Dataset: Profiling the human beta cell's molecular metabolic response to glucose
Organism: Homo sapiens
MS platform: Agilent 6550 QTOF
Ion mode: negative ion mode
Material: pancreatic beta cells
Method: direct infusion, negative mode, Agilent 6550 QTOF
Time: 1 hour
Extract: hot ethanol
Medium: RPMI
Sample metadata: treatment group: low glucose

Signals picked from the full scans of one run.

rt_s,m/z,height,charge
38,430.832,1.6e4,-
39,60.987,6.9e4,-
39,195.981,2.4e4,-
39,264.910,1.4e4,-
39,165.055,1.2e4,-
39,306.898,1.1e4,-
39,302.064,1.1e4,-
40,253.144,1.3e4,-
40,147.066,1.8e4,-
40,206.945,1.1e4,-
40,561.141,1.1e4,-
40,741.570,1.1e4,-
40,383.048,9.9e3,-
40,848.595,9.8e3,-
41,414.256,2.9e4,-
41,799.584,1.1e4,-
41,399.024,1.1e4,-
41,456.062,9.7e3,-
41,113.024,9.1e3,-
42,440.090,1.9e4,-
42,81.981,1.3e4,-
42,164.957,8.7e3,-
43,139.007,7.7e4,-
43,117.928,2.3e4,-
43,305.076,1.9e4,-
43,652.435,1.6e4,-
43,113.926,1.5e4,-
43,101.933,1.4e4,-
43,482.078,1.2e4,-
43,357.037,1.2e4,-
43,565.046,1.0e4,-
43,99.925,2.4e5,-
43,398.102,1.1e5,1
43,158.975,9.6e4,1
43,345.087,5.4e4,1
43,325.081,2.4e4,-
43,344.091,1.5e4,-
43,488.236,1.5e4,-
43,514.261,1.0e4,-
44,376.120,2.3e4,-
44,680.465,1.0e4,-
45,115.920,2.4e5,-
45,534.226,2.1e4,1
45,112.985,2.0e4,-
45,100.933,1.1e5,-
45,132.923,5.4e4,-
45,97.931,1.4e4,-
46,513.273,2.3e4,-
